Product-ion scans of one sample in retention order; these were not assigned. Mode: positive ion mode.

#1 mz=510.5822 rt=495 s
111.084 [61]
119.049 [43]
123.040 [39]
123.122 [40]
137.035 [44]
141.090 [37]
141.126 [42]
151.079 [41]
165.082 [42]
178.090 [42]
179.071 [43]
184.073 [38]
216.053 [38]
218.974 [48]
230.128 [42]
235.131 [36]
241.905 [36]
244.905 [42]
248.124 [43]
258.285 [71]
266.134 [37]
268.301 [37]
282.316 [71]
287.142 [38]
299.908 [51]
309.122 [41]
321.281 [39]
327.998 [53]
335.216 [37]
355.211 [40]
411.132 [41]
463.130 [36]
492.595 [38]
507.331 [100]
508.340 [77]
508.544 [71]

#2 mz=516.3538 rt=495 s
95.083 [53]
163.076 [55]
177.124 [48]
178.967 [48]
194.092 [49]
202.120 [100]
220.996 [68]
233.078 [49]
235.129 [53]
248.118 [48]
249.131 [61]
262.117 [56]
263.113 [48]
266.145 [67]
266.180 [52]
294.828 [63]
298.906 [49]
305.177 [49]
307.221 [48]
310.285 [51]
319.184 [53]
378.024 [67]
389.294 [49]
404.203 [63]
405.189 [53]
429.370 [65]
431.223 [69]
456.314 [77]
457.318 [48]
458.339 [68]
459.219 [56]
463.220 [75]
473.363 [63]
478.204 [53]
483.358 [49]
513.400 [51]

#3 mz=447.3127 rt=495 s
91.051 [34]
121.112 [29]
132.101 [35]
132.992 [29]
139.149 [30]
155.103 [40]
158.962 [41]
179.994 [30]
184.070 [35]
205.119 [31]
209.043 [34]
231.050 [35]
259.167 [35]
276.924 [40]
279.074 [29]
281.120 [30]
285.233 [28]
294.149 [36]
307.225 [29]
313.177 [37]
325.339 [30]
331.297 [35]
335.212 [59]
336.211 [35]
342.217 [40]
359.183 [35]
381.888 [38]
399.333 [28]
405.181 [32]
407.235 [38]
411.233 [30]
419.190 [34]
420.826 [34]
426.278 [30]
445.233 [45]
445.296 [100]

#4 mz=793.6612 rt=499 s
140.113 [18]
150.090 [17]
164.104 [19]
165.093 [17]
177.119 [18]
181.090 [21]
191.136 [17]
192.145 [17]
206.155 [30]
211.132 [20]
220.163 [27]
221.175 [96]
222.170 [19]
236.161 [17]
237.113 [17]
250.174 [100]
250.207 [18]
251.175 [28]
266.169 [48]
267.158 [20]
322.170 [18]
335.206 [17]
340.294 [17]
347.251 [17]
405.223 [21]
405.286 [17]
406.297 [19]
408.232 [18]
408.307 [29]
418.302 [19]
430.926 [17]
458.286 [18]
478.822 [17]
525.864 [22]
616.935 [17]
631.745 [17]

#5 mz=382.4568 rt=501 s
95.084 [50]
109.105 [57]
110.103 [41]
111.086 [64]
121.064 [38]
123.115 [100]
124.085 [47]
125.091 [48]
128.088 [40]
136.121 [39]
141.062 [56]
153.152 [43]
161.032 [36]
163.109 [36]
187.072 [48]
191.183 [41]
195.142 [41]
201.168 [45]
214.250 [43]
225.075 [49]
242.287 [39]
260.146 [47]
267.120 [36]
291.184 [46]
297.044 [49]
303.234 [39]
306.142 [54]
313.204 [84]
331.216 [70]
332.211 [36]
335.324 [37]
342.237 [37]
360.264 [42]
367.149 [60]
372.181 [42]
380.269 [38]

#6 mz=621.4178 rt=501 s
161.134 [62]
165.111 [61]
171.103 [69]
175.130 [65]
179.141 [73]
189.161 [58]
206.874 [68]
208.949 [58]
220.137 [63]
221.169 [61]
223.091 [61]
227.044 [72]
238.953 [58]
264.126 [63]
277.167 [68]
293.246 [59]
297.202 [63]
324.167 [62]
333.304 [63]
339.281 [59]
349.157 [59]
350.311 [62]
391.280 [63]
424.321 [62]
424.494 [70]
461.359 [61]
490.029 [59]
516.319 [75]
530.338 [62]
546.358 [61]
561.455 [62]
564.326 [62]
574.466 [61]
603.441 [62]
619.388 [72]
619.412 [100]

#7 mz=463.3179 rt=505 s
122.981 [44]
138.135 [68]
139.067 [44]
141.003 [42]
144.073 [57]
144.927 [55]
155.049 [48]
158.965 [64]
177.119 [59]
181.083 [49]
191.178 [42]
204.132 [43]
217.120 [45]
218.077 [45]
221.115 [55]
238.116 [52]
239.122 [47]
278.165 [61]
319.116 [55]
333.166 [52]
337.156 [49]
347.185 [50]
351.181 [70]
355.253 [42]
372.212 [52]
373.234 [50]
389.213 [42]
399.278 [43]
401.297 [45]
443.354 [100]
444.351 [84]
455.241 [49]
460.424 [49]
461.206 [43]
461.271 [72]
461.351 [78]

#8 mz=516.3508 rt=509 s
123.041 [19]
147.119 [20]
164.918 [18]
187.105 [17]
202.120 [38]
220.130 [20]
230.121 [21]
231.093 [18]
237.104 [19]
248.126 [100]
249.066 [20]
249.129 [22]
257.112 [18]
266.137 [60]
290.139 [18]
318.178 [18]
319.109 [24]
322.171 [18]
331.207 [17]
340.182 [18]
344.183 [29]
345.191 [18]
364.237 [21]
372.235 [17]
404.205 [50]
405.205 [21]
405.336 [19]
406.204 [17]
455.241 [18]
456.309 [64]
459.349 [29]
459.400 [25]
499.379 [17]
513.309 [19]
513.394 [20]
514.828 [18]

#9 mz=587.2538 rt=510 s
123.045 [56]
123.080 [51]
130.969 [46]
164.084 [57]
171.098 [45]
182.107 [42]
206.156 [46]
227.963 [76]
235.074 [43]
239.113 [43]
258.284 [41]
263.159 [42]
272.143 [48]
289.146 [45]
301.168 [46]
304.115 [42]
311.170 [51]
317.187 [49]
336.214 [47]
381.329 [46]
389.209 [43]
399.318 [44]
424.264 [42]
470.274 [45]
482.205 [46]
484.222 [99]
487.363 [45]
512.208 [54]
527.197 [53]
528.223 [76]
543.244 [100]
544.246 [42]
555.153 [45]
559.232 [44]
584.414 [53]
585.428 [73]

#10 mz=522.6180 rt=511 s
110.034 [70]
111.080 [80]
113.065 [80]
127.148 [68]
171.059 [72]
178.056 [78]
190.175 [63]
191.187 [80]
192.127 [82]
203.047 [63]
210.124 [93]
249.115 [95]
254.285 [70]
265.178 [73]
268.289 [67]
273.185 [68]
281.134 [75]
307.191 [62]
309.123 [62]
333.326 [73]
342.141 [100]
349.228 [65]
365.131 [77]
395.066 [65]
405.327 [73]
407.244 [67]
413.267 [65]
416.242 [90]
427.348 [70]
433.348 [62]
487.328 [67]
487.486 [65]
489.391 [72]
519.309 [62]
520.399 [78]
520.816 [63]

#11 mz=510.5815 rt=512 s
104.102 [71]
108.084 [55]
123.041 [47]
123.080 [60]
125.107 [52]
141.088 [53]
155.104 [59]
165.157 [44]
168.047 [44]
177.170 [43]
179.029 [46]
194.098 [65]
200.114 [47]
221.109 [46]
232.050 [43]
235.131 [48]
237.147 [44]
254.282 [72]
255.152 [44]
258.282 [58]
286.310 [73]
302.160 [48]
307.160 [47]
313.146 [44]
317.859 [48]
372.246 [46]
377.238 [84]
393.217 [68]
410.210 [60]
422.789 [52]
464.327 [44]
493.563 [57]
502.845 [47]
507.318 [100]
508.333 [87]
508.540 [87]

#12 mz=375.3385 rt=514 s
84.063 [35]
123.085 [57]
139.072 [40]
150.132 [36]
163.147 [40]
168.137 [46]
175.001 [29]
179.143 [28]
193.083 [45]
203.103 [27]
208.075 [34]
213.077 [40]
224.108 [33]
237.104 [47]
237.159 [31]
261.103 [53]
261.158 [55]
265.106 [45]
272.211 [43]
274.202 [51]
278.188 [39]
291.142 [44]
303.150 [29]
313.170 [38]
314.193 [54]
317.167 [47]
320.180 [44]
321.135 [47]
321.210 [33]
327.216 [51]
328.038 [40]
331.156 [29]
331.262 [40]
345.203 [30]
373.235 [100]
373.306 [34]

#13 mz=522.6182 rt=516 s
47.039 [49]
119.083 [41]
123.040 [100]
125.013 [58]
137.093 [41]
140.019 [43]
161.064 [53]
165.088 [41]
189.084 [55]
207.091 [50]
210.156 [65]
211.063 [46]
213.167 [48]
219.148 [44]
225.084 [65]
225.254 [55]
233.148 [52]
258.271 [52]
273.194 [50]
295.205 [48]
304.295 [44]
316.094 [44]
344.190 [44]
350.795 [71]
363.276 [49]
366.310 [46]
371.145 [44]
379.306 [46]
379.341 [58]
392.368 [41]
407.171 [43]
416.436 [48]
444.392 [48]
460.428 [47]
506.529 [49]
520.331 [43]

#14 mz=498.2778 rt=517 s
124.047 [42]
166.097 [31]
167.068 [30]
169.047 [33]
169.212 [36]
187.211 [30]
215.008 [31]
217.135 [40]
218.942 [36]
226.950 [100]
235.138 [42]
253.172 [33]
258.140 [32]
264.119 [31]
266.895 [31]
267.165 [38]
285.147 [30]
287.193 [30]
331.221 [38]
336.684 [36]
347.151 [39]
375.324 [32]
380.793 [36]
407.207 [29]
415.190 [40]
433.401 [46]
437.209 [33]
457.128 [39]
459.322 [30]
469.328 [31]
493.900 [36]
495.259 [68]
495.580 [30]
496.216 [32]
496.337 [92]
496.509 [31]

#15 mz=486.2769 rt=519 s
141.062 [40]
153.051 [41]
161.026 [48]
171.097 [41]
228.056 [49]
235.101 [39]
243.143 [41]
255.909 [41]
259.039 [39]
266.120 [42]
288.936 [40]
291.221 [41]
313.143 [100]
315.171 [46]
317.179 [51]
319.230 [41]
331.157 [66]
332.222 [41]
333.202 [48]
335.185 [53]
335.218 [45]
335.287 [45]
346.206 [48]
347.142 [73]
349.158 [81]
349.655 [45]
356.157 [47]
359.268 [53]
372.269 [57]
391.218 [43]
405.222 [88]
406.272 [41]
417.249 [44]
431.774 [48]
483.532 [57]
484.252 [40]

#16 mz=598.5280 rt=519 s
109.098 [61]
125.129 [58]
151.038 [61]
175.112 [61]
180.925 [73]
181.168 [73]
195.094 [64]
202.095 [64]
209.104 [86]
219.139 [65]
221.083 [77]
221.173 [77]
225.164 [76]
267.279 [64]
277.189 [65]
283.199 [64]
291.204 [64]
292.162 [64]
313.195 [67]
326.202 [62]
332.218 [62]
334.224 [61]
348.246 [73]
375.247 [68]
387.287 [100]
395.176 [59]
400.261 [67]
423.214 [61]
427.319 [65]
447.279 [62]
496.327 [59]
520.451 [68]
524.469 [65]
595.409 [59]
596.269 [61]
596.561 [59]

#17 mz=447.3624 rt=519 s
107.089 [61]
109.102 [96]
123.041 [61]
123.116 [68]
135.006 [76]
162.048 [57]
175.953 [49]
177.090 [59]
191.062 [65]
193.048 [59]
196.838 [59]
207.088 [65]
215.127 [66]
233.148 [49]
233.185 [64]
237.147 [66]
246.059 [65]
252.138 [65]
263.169 [57]
278.108 [54]
291.146 [89]
301.144 [53]
334.136 [58]
334.297 [58]
336.133 [73]
347.292 [78]
349.205 [49]
373.226 [59]
385.280 [64]
390.321 [53]
429.222 [59]
431.253 [62]
445.240 [53]
445.272 [59]
445.336 [100]
445.369 [51]

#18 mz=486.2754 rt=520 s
104.111 [34]
128.121 [34]
151.151 [34]
163.148 [41]
167.065 [37]
171.108 [41]
187.151 [33]
224.059 [37]
225.072 [37]
228.050 [38]
259.126 [40]
273.208 [33]
275.127 [36]
279.162 [33]
296.294 [35]
299.826 [41]
316.880 [46]
335.182 [50]
335.253 [37]
341.302 [36]
347.143 [70]
347.793 [38]
348.365 [34]
349.157 [51]
349.655 [37]
353.320 [39]
375.055 [33]
397.237 [36]
420.190 [37]
425.261 [33]
442.193 [34]
452.333 [33]
476.231 [40]
483.257 [41]
483.529 [100]
484.256 [35]

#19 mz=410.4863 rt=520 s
58.078 [76]
107.089 [94]
120.087 [58]
123.076 [76]
141.131 [84]
149.127 [68]
173.105 [63]
175.146 [61]
177.125 [76]
179.101 [68]
179.141 [60]
180.139 [58]
183.086 [61]
184.071 [65]
193.084 [63]
193.117 [58]
201.171 [76]
209.041 [65]
213.994 [100]
214.249 [71]
219.128 [69]
227.101 [81]
229.197 [73]
237.116 [69]
243.289 [60]
249.170 [61]
272.107 [60]
273.142 [61]
277.097 [66]
293.007 [63]
293.239 [73]
301.134 [65]
313.210 [66]
331.254 [60]
344.003 [61]
350.180 [71]

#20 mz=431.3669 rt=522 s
123.078 [47]
125.022 [36]
136.986 [34]
164.917 [45]
181.088 [41]
191.101 [45]
195.097 [35]
265.217 [49]
293.174 [37]
296.191 [40]
305.233 [45]
309.270 [40]
311.303 [42]
317.171 [46]
333.094 [40]
333.275 [41]
335.193 [45]
348.230 [42]
357.270 [36]
365.169 [35]
365.232 [46]
368.898 [38]
370.226 [40]
371.218 [48]
373.316 [47]
375.776 [39]
387.280 [36]
399.286 [35]
401.273 [35]
411.339 [38]
414.303 [43]
415.033 [45]
422.920 [42]
429.210 [51]
429.250 [39]
429.326 [100]

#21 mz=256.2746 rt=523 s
59.947 [11]
80.072 [27]
95.085 [71]
96.081 [35]
98.098 [42]
98.117 [11]
110.111 [36]
111.046 [43]
112.109 [34]
123.007 [25]
133.103 [30]
140.883 [27]
161.072 [29]
161.133 [40]
177.056 [30]
182.207 [28]
185.120 [28]
191.147 [23]
192.184 [29]
210.215 [53]
211.233 [30]
224.239 [32]
227.083 [28]
233.045 [21]
238.249 [100]
239.253 [56]
253.943 [18]

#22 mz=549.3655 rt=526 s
97.066 [49]
111.112 [53]
123.080 [55]
141.058 [51]
157.101 [55]
207.063 [81]
221.083 [63]
225.075 [52]
247.194 [54]
251.087 [55]
252.144 [53]
279.105 [51]
281.151 [48]
317.224 [70]
353.043 [53]
362.333 [48]
372.350 [48]
376.320 [51]
378.207 [55]
403.286 [52]
405.238 [57]
405.349 [71]
418.275 [63]
419.420 [53]
424.891 [52]
433.362 [69]
434.227 [57]
437.220 [80]
438.221 [48]
463.384 [51]
477.266 [57]
489.318 [100]
493.273 [53]
546.457 [52]
547.370 [59]
547.391 [60]

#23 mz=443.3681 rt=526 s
95.085 [31]
123.030 [30]
127.071 [42]
127.114 [41]
135.115 [32]
137.135 [41]
145.023 [44]
157.101 [44]
161.092 [32]
165.090 [33]
173.132 [37]
182.118 [45]
189.122 [32]
191.186 [41]
237.109 [40]
237.218 [40]
247.129 [30]
249.075 [33]
256.270 [38]
261.139 [36]
262.147 [37]
262.982 [30]
263.130 [41]
267.195 [30]
270.193 [40]
291.235 [31]
296.976 [32]
373.165 [29]
375.310 [36]
386.305 [29]
399.259 [44]
401.234 [37]
404.397 [34]
428.213 [38]
441.291 [30]
441.349 [100]

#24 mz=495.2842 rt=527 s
109.101 [71]
113.056 [81]
123.082 [73]
127.076 [71]
131.080 [68]
133.077 [68]
135.055 [68]
135.117 [78]
142.933 [66]
149.124 [90]
151.143 [81]
158.969 [73]
169.130 [81]
179.106 [90]
181.077 [73]
205.087 [100]
210.121 [83]
211.135 [64]
220.936 [68]
226.948 [73]
239.128 [71]
253.077 [68]
274.175 [90]
279.118 [88]
279.158 [81]
292.921 [73]
336.264 [70]
341.180 [66]
343.220 [68]
379.171 [90]
393.303 [73]
421.296 [76]
423.308 [70]
439.313 [86]
457.328 [71]
478.483 [80]

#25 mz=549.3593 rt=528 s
124.993 [67]
137.133 [64]
144.078 [81]
153.087 [62]
179.070 [70]
185.079 [64]
185.152 [94]
207.062 [70]
225.084 [100]
239.091 [67]
246.144 [67]
263.130 [66]
271.165 [73]
307.246 [64]
332.051 [64]
357.134 [89]
359.217 [73]
359.285 [70]
368.141 [69]
381.072 [86]
389.189 [73]
433.239 [64]
453.128 [64]
459.258 [70]
460.415 [72]
465.275 [70]
488.382 [64]
489.310 [75]
496.309 [70]
503.411 [73]
546.265 [72]
546.372 [91]
546.850 [67]
547.041 [72]
547.375 [66]
547.477 [91]

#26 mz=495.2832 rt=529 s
90.973 [49]
95.083 [47]
107.006 [57]
107.086 [55]
109.100 [48]
113.054 [42]
123.076 [43]
125.133 [49]
127.040 [41]
133.086 [50]
137.058 [38]
137.091 [48]
137.139 [60]
149.134 [49]
162.995 [42]
163.104 [47]
166.097 [42]
178.063 [55]
181.149 [39]
193.084 [55]
205.128 [46]
226.942 [100]
239.084 [50]
251.159 [47]
256.263 [42]
263.117 [60]
284.840 [47]
289.078 [48]
309.133 [45]
315.199 [42]
327.101 [41]
352.231 [49]
359.157 [42]
366.409 [43]
493.242 [43]
493.387 [45]

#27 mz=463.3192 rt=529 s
100.077 [27]
120.991 [35]
121.061 [42]
123.047 [41]
123.082 [27]
136.123 [30]
145.097 [27]
153.129 [30]
155.066 [30]
193.078 [32]
198.184 [28]
210.176 [27]
225.197 [29]
235.085 [30]
236.099 [27]
240.259 [29]
252.134 [33]
261.154 [33]
279.174 [43]
280.886 [29]
303.133 [28]
321.063 [27]
343.260 [34]
351.172 [43]
362.927 [32]
364.225 [32]
365.240 [32]
366.031 [33]
389.263 [30]
393.824 [45]
416.046 [40]
443.349 [29]
449.500 [28]
450.428 [46]
461.318 [100]
461.356 [48]

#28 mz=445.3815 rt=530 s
111.084 [47]
122.062 [48]
123.045 [58]
123.076 [48]
138.062 [45]
165.123 [56]
171.115 [45]
179.068 [42]
192.111 [88]
207.134 [38]
246.224 [41]
249.175 [30]
253.165 [37]
261.302 [33]
277.073 [31]
285.112 [41]
289.237 [42]
291.156 [42]
309.213 [58]
315.273 [34]
323.207 [30]
324.980 [40]
329.163 [53]
331.174 [35]
334.289 [41]
345.247 [31]
355.023 [37]
356.224 [35]
357.200 [34]
362.101 [36]
411.269 [48]
416.119 [32]
428.240 [31]
429.213 [33]
429.283 [43]
443.342 [100]

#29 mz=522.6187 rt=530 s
104.103 [58]
123.043 [100]
123.120 [62]
124.085 [49]
133.100 [49]
137.135 [52]
139.075 [56]
139.151 [56]
170.990 [57]
173.076 [49]
173.131 [56]
207.142 [51]
207.203 [52]
220.142 [58]
229.084 [62]
232.149 [55]
240.277 [55]
256.263 [64]
275.160 [64]
276.941 [52]
279.134 [55]
282.306 [52]
294.186 [52]
303.077 [55]
318.248 [60]
325.106 [68]
326.201 [57]
328.214 [58]
349.305 [66]
354.701 [62]
364.248 [60]
407.846 [64]
433.251 [53]
447.283 [55]
466.537 [66]
474.347 [51]

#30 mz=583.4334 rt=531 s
106.950 [63]
113.985 [79]
119.085 [63]
137.058 [66]
148.119 [60]
153.168 [70]
157.096 [59]
175.963 [71]
176.111 [63]
181.056 [67]
195.968 [70]
209.081 [71]
226.949 [63]
236.133 [74]
243.940 [61]
248.202 [63]
249.113 [63]
249.160 [67]
250.166 [66]
251.117 [57]
270.202 [73]
275.105 [64]
290.158 [66]
307.211 [63]
311.253 [59]
314.154 [59]
336.206 [71]
373.245 [57]
417.330 [60]
439.287 [70]
468.801 [77]
487.335 [100]
512.332 [60]
580.366 [59]
581.351 [73]
581.419 [71]

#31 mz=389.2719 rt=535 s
91.053 [52]
99.046 [78]
109.096 [81]
118.017 [57]
135.117 [59]
157.098 [57]
171.115 [87]
177.108 [51]
180.106 [100]
180.141 [51]
193.078 [51]
207.062 [68]
224.060 [84]
252.188 [57]
265.939 [79]
268.190 [60]
275.089 [46]
275.148 [54]
283.095 [81]
291.149 [48]
294.142 [46]
296.327 [81]
301.212 [57]
321.231 [67]
328.264 [49]
329.210 [46]
330.236 [62]
334.179 [57]
335.148 [48]
348.219 [54]
361.257 [59]
369.210 [67]
370.205 [78]
372.207 [54]
374.707 [52]
387.180 [75]

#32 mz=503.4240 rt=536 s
123.036 [23]
160.970 [24]
163.114 [26]
179.058 [24]
183.121 [29]
193.089 [26]
233.108 [26]
249.156 [31]
251.086 [27]
255.053 [25]
281.149 [25]
293.172 [30]
296.323 [24]
333.274 [23]
349.208 [24]
382.900 [25]
389.294 [24]
393.226 [54]
407.275 [25]
413.334 [23]
415.388 [30]
433.379 [27]
441.400 [37]
443.338 [37]
447.371 [45]
456.429 [27]
457.408 [30]
463.357 [25]
467.246 [26]
476.894 [29]
485.395 [46]
488.420 [25]
489.807 [25]
501.353 [30]
501.385 [100]
501.457 [31]

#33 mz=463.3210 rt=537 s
112.114 [30]
119.005 [35]
123.038 [35]
123.091 [39]
145.095 [32]
149.131 [34]
152.033 [30]
160.053 [32]
161.135 [42]
169.093 [31]
179.175 [38]
193.125 [42]
196.071 [33]
205.159 [36]
207.103 [36]
214.247 [41]
238.214 [35]
242.240 [33]
260.991 [31]
263.197 [32]
268.298 [35]
289.149 [40]
294.317 [43]
295.120 [31]
307.155 [43]
351.172 [100]
354.229 [37]
359.198 [32]
387.208 [31]
389.189 [44]
399.376 [37]
401.293 [33]
404.261 [33]
443.344 [33]
444.354 [40]
461.374 [31]

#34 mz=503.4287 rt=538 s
111.006 [52]
123.034 [32]
125.060 [42]
129.092 [34]
135.110 [32]
137.135 [34]
149.096 [30]
207.134 [33]
221.115 [28]
232.908 [38]
233.130 [41]
249.103 [28]
262.073 [28]
263.041 [31]
263.127 [27]
263.156 [33]
289.213 [35]
297.174 [27]
320.215 [30]
335.149 [32]
341.272 [32]
373.187 [29]
389.169 [32]
400.322 [28]
405.290 [38]
417.278 [29]
417.392 [27]
437.350 [28]
439.371 [33]
441.305 [35]
469.337 [40]
483.381 [27]
485.392 [73]
501.357 [46]
501.398 [100]
501.488 [31]

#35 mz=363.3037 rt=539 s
93.072 [22]
95.084 [20]
109.896 [19]
110.058 [17]
120.092 [19]
123.079 [38]
124.083 [19]
136.084 [19]
136.114 [19]
140.954 [20]
152.141 [22]
158.960 [19]
175.147 [21]
177.128 [20]
179.144 [100]
180.143 [24]
192.162 [30]
195.053 [27]
195.181 [19]
211.046 [24]
223.091 [20]
244.103 [19]
249.182 [22]
251.093 [22]
256.321 [17]
259.127 [20]
261.217 [19]
273.149 [18]
280.191 [19]
295.192 [33]
303.198 [22]
307.219 [22]
321.272 [18]
331.256 [27]
346.289 [23]
361.269 [22]

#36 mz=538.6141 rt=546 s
96.989 [11]
123.080 [11]
137.130 [11]
143.086 [13]
151.075 [11]
151.107 [11]
151.146 [12]
154.133 [11]
177.167 [13]
181.121 [20]
197.076 [13]
215.145 [11]
235.116 [13]
236.123 [26]
239.202 [11]
245.033 [11]
282.310 [14]
286.307 [17]
292.132 [11]
319.183 [12]
332.951 [12]
360.180 [13]
371.252 [12]
382.390 [12]
401.309 [11]
411.197 [11]
435.354 [12]
495.263 [11]
496.318 [15]
499.067 [16]
519.240 [12]
520.586 [16]
521.595 [15]
536.322 [21]
536.434 [11]
536.613 [100]

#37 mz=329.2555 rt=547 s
121.068 [81]
125.093 [32]
149.056 [94]
149.092 [100]
160.804 [58]
175.072 [75]
176.148 [57]
179.101 [85]
224.168 [53]
238.132 [87]
286.303 [57]
315.192 [87]
316.816 [11]
327.378 [43]

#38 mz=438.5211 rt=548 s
109.100 [57]
117.055 [62]
138.048 [60]
147.121 [72]
150.083 [53]
151.148 [54]
152.116 [54]
155.064 [69]
161.137 [49]
177.082 [72]
177.161 [56]
181.166 [65]
207.134 [66]
211.060 [50]
211.129 [74]
214.267 [50]
238.955 [63]
242.285 [100]
243.276 [60]
255.082 [51]
257.280 [54]
259.180 [59]
309.175 [68]
311.141 [49]
329.241 [50]
341.232 [57]
344.261 [51]
368.955 [49]
374.145 [68]
377.262 [49]
401.297 [54]
436.235 [56]
436.479 [88]

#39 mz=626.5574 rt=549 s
109.102 [56]
155.099 [51]
158.966 [54]
167.101 [58]
179.141 [52]
219.128 [53]
225.164 [66]
226.949 [92]
230.128 [62]
267.276 [54]
280.151 [52]
283.197 [100]
284.944 [51]
285.277 [52]
288.929 [54]
300.070 [51]
311.296 [60]
333.180 [55]
371.256 [53]
375.286 [55]
401.034 [54]
415.316 [66]
486.458 [52]
488.774 [73]
489.306 [52]
493.418 [54]
495.283 [61]
497.285 [52]
514.380 [52]
543.439 [51]
567.433 [53]
569.520 [54]
571.373 [55]
574.943 [55]
623.412 [58]
624.682 [68]

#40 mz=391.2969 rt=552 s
107.050 [24]
109.098 [18]
110.998 [19]
113.054 [18]
116.952 [16]
122.057 [19]
123.038 [14]
123.061 [16]
123.897 [15]
125.020 [16]
149.024 [100]
150.025 [23]
151.112 [14]
162.066 [16]
165.157 [14]
167.035 [20]
167.066 [15]
178.122 [19]
194.056 [16]
203.061 [17]
226.125 [20]
234.126 [17]
239.239 [18]
271.195 [16]
289.139 [32]
313.144 [15]
315.161 [16]
329.182 [20]
331.262 [15]
333.172 [16]
334.286 [16]
341.273 [23]
342.237 [14]
389.190 [16]
389.255 [91]
389.305 [32]

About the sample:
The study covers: Acropora, Porites
MS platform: maXis
Study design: Coral holobionts on remote reef islands were sampled along transects across the interface with competing algae or other corals. Samples A to E run from coral, through the interaction zone, into the competitor. The study tests how self versus non-self interactions change the coral metabolome.
Transect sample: C
Material: coral or algae tissue disc
Extract: 70% methanol
Method: maXis qTOF positive mode
Setting: Starbuck island
Project: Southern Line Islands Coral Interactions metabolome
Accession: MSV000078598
